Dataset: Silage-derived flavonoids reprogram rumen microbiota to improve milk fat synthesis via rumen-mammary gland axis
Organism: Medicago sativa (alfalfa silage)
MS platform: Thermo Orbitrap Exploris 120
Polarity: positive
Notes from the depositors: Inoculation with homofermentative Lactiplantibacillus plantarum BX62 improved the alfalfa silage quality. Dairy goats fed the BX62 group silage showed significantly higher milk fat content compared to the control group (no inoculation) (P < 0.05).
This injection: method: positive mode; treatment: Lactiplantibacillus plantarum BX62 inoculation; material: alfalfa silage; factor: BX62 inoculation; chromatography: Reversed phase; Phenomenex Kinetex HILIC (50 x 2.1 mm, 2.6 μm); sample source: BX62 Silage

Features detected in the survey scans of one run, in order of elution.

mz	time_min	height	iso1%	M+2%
313.143	3.17	1.3e6	-	-
399.120	3.17	1.3e6	-	-
602.260	3.17	2.2e6	39	-
249.112	3.17	1.8e6	-	-
234.206	3.17	1.5e6	-	-
567.223	3.18	7.8e6	37	10
369.133	3.18	7.3e6	22	-
549.212	3.18	7.3e6	32	10
241.142	3.18	6.1e6	12	-
287.055	3.18	3.9e6	18	-
350.196	3.18	3.1e6	19	-
339.123	3.18	3.0e6	21	-
471.090	3.18	2.7e6	25	-
623.188	3.18	1.6e6	37	-
373.128	3.18	1.5e6	-	-
389.160	3.18	8.7e6	23	-
632.261	3.18	6.0e6	40	-
609.231	3.18	5.9e6	35	-
424.255	3.18	1.8e6	-	-
464.301	3.18	1.5e6	32	-
803.289	3.18	1.5e6	52	-
326.233	3.19	9.9e6	18	-
427.158	3.19	3.5e6	21	-
345.145	3.19	2.8e6	-	-
327.144	3.19	2.2e6	-	-
135.117	3.19	1.5e6	-	-
351.144	3.19	1.3e6	-	-
235.133	3.20	7.2e6	16	-
217.122	3.20	7.1e6	13	-
306.191	3.20	6.1e6	-	-
271.154	3.20	4.7e6	17	-
399.272	3.20	3.6e6	-	-
577.205	3.20	2.1e6	40	-
219.174	3.20	1.9e6	-	-
422.202	3.20	1.8e6	-	-
286.165	3.20	1.7e6	-	-
271.129	3.20	1.6e6	-	-
345.133	3.20	1.3e6	-	-
369.154	3.20	1.3e6	-	-
355.223	3.20	1.9e6	-	-
409.208	3.20	1.6e6	-	-
352.122	3.20	1.5e6	-	-
320.161	3.20	1.3e6	-	-
829.182	3.21	5.9e6	41	12
637.226	3.21	3.0e6	36	-
537.213	3.21	1.9e6	-	-
378.249	3.21	1.6e6	-	-
401.288	3.21	1.4e6	-	-
430.280	3.21	1.3e6	-	-
85.076	3.22	5.0e6	-	-
322.201	3.22	4.1e6	22	-
400.271	3.22	1.6e6	-	-
431.189	3.22	1.4e6	-	-
255.120	3.22	5.3e6	11	-
408.224	3.22	3.6e6	-	-
466.208	3.22	3.5e6	26	-
426.285	3.22	3.0e6	28	-
665.282	3.22	3.0e6	37	-
471.163	3.22	2.2e6	27	-
178.083	3.22	2.2e6	-	-
835.313	3.22	2.0e6	44	-
623.161	3.22	1.9e6	-	-
446.221	3.22	1.4e6	-	-
477.139	3.22	1.3e6	-	-
545.127	3.23	9.2e6	27	-
540.172	3.23	6.2e6	20	-
454.316	3.23	6.0e6	26	-
266.107	3.23	3.5e6	-	-
397.256	3.23	3.4e6	20	-
282.149	3.23	3.2e6	-	-
369.118	3.23	2.4e6	-	-
299.183	3.23	2.4e6	-	-
366.213	3.23	1.9e6	-	-
561.101	3.23	1.8e6	-	-
351.108	3.23	1.7e6	-	-
355.117	3.23	1.5e6	-	-
257.175	3.23	1.3e6	-	-
343.118	3.24	4.1e6	21	-
245.138	3.24	3.6e6	-	-
348.203	3.24	3.0e6	-	-
259.016	3.24	2.2e6	-	-
441.202	3.24	2.2e6	32	-
325.107	3.24	2.1e6	-	-
204.124	3.24	2.0e6	-	-
217.990	3.24	1.5e6	-	-
833.299	3.24	6.4e6	43	-
417.155	3.24	5.5e6	26	-
799.172	3.24	4.7e6	41	14
348.184	3.24	4.4e6	18	-
414.285	3.24	2.6e6	27	-
272.129	3.24	1.8e6	-	-
376.198	3.24	1.7e6	-	-
232.136	3.25	7.3e6	16	-
233.121	3.25	5.1e6	12	-
462.286	3.25	4.5e6	29	-
271.060	3.25	4.3e6	17	-
643.239	3.25	1.2e6	-	-
615.133	3.26	8.2e6	29	8
583.218	3.26	3.8e6	34	-
351.203	3.26	1.9e6	-	-
594.367	3.26	1.6e6	35	-
565.207	3.26	1.6e6	47	-
411.191	3.26	8.5e6	26	-
371.149	3.26	5.0e6	22	-
605.200	3.26	2.9e6	33	-
179.070	3.26	1.7e6	-	-
281.136	3.26	1.5e6	-	-
357.133	3.27	3.9e6	-	-
310.165	3.27	3.7e6	-	-
341.194	3.27	2.9e6	-	-
440.301	3.27	2.2e6	25	-
265.104	3.27	2.1e6	-	-
533.359	3.27	2.0e6	38	-
283.190	3.27	1.5e6	-	-
219.101	3.28	5.2e6	15	-
536.265	3.28	2.5e6	-	-
446.276	3.28	2.1e6	-	-
381.181	3.28	1.9e6	30	-
278.161	3.28	1.8e6	-	-
237.110	3.28	1.5e6	-	-
319.129	3.29	2.5e6	-	-
380.229	3.29	2.4e6	-	-
677.282	3.29	2.2e6	47	-
448.212	3.29	2.2e6	23	-
519.202	3.29	1.9e6	-	-
469.148	3.29	1.9e6	-	-
280.154	3.29	1.5e6	-	-
561.122	3.29	1.4e6	-	-
354.191	3.29	8.4e6	20	-
383.204	3.29	6.9e6	19	-
663.267	3.29	6.7e6	40	-
376.173	3.29	3.5e6	22	-
161.132	3.29	2.2e6	-	-
359.196	3.29	1.9e6	-	-
328.248	3.29	1.7e6	-	-
291.120	3.29	1.5e6	-	-
269.136	3.30	5.1e6	16	64
229.143	3.30	2.7e6	-	-
992.415	3.30	2.3e6	58	33
137.096	3.30	1.6e6	-	-
317.102	3.30	1.4e6	-	-
355.154	3.31	5.7e6	21	18
283.094	3.31	5.5e6	12	-
428.301	3.31	3.5e6	29	-
313.162	3.31	3.4e6	-	-
344.208	3.31	2.8e6	-	-
358.238	3.31	1.4e6	-	-
227.128	3.31	8.1e6	13	-
301.118	3.31	7.7e6	17	-
303.050	3.31	6.4e6	18	-
285.167	3.31	3.5e6	-	-
209.117	3.31	3.4e6	-	-
245.138	3.31	3.1e6	-	-
333.145	3.31	3.0e6	-	-
355.127	3.31	2.8e6	-	-
262.165	3.31	2.4e6	-	-
456.333	3.31	2.2e6	29	-
191.107	3.31	2.2e6	-	-
325.143	3.31	2.0e6	-	-
207.138	3.32	7.1e6	15	-
392.192	3.32	6.2e6	18	-
397.163	3.32	5.0e6	26	-
413.121	3.32	3.0e6	23	-
413.137	3.32	1.4e6	-	-
348.217	3.33	2.1e6	-	-
293.172	3.33	3.5e6	18	-
330.264	3.33	1.2e6	-	-
509.144	3.34	6.6e6	31	-
630.281	3.34	5.1e6	45	-
450.227	3.34	3.6e6	24	-
312.253	3.34	2.1e6	-	-
769.161	3.34	1.8e6	40	-
327.159	3.34	1.4e6	-	-
368.212	3.35	9.2e6	-	-
448.306	3.35	7.9e6	27	-
362.254	3.35	7.2e6	20	-
541.189	3.35	5.0e6	23	-
251.164	3.35	4.9e6	15	-
297.167	3.35	4.2e6	-	-
310.209	3.35	3.7e6	-	-
536.234	3.35	3.7e6	28	-
233.153	3.35	2.6e6	17	-
446.291	3.35	2.4e6	25	-
388.269	3.35	1.3e6	-	-
383.183	3.35	7.7e6	20	10
501.197	3.35	2.9e6	25	-
221.153	3.35	2.4e6	-	-
265.104	3.35	2.2e6	-	-
557.163	3.35	1.8e6	-	-
337.068	3.35	1.7e6	-	-
479.134	3.35	1.7e6	-	-
287.125	3.36	9.9e6	15	-
85.076	3.36	6.0e6	-	-
1105.542	3.36	4.2e6	64	38
229.122	3.36	3.0e6	-	-
303.099	3.36	1.9e6	-	-
480.353	3.36	1.4e6	-	-
201.127	3.36	1.4e6	-	-
251.126	3.37	5.1e6	15	-
412.269	3.37	4.4e6	22	-
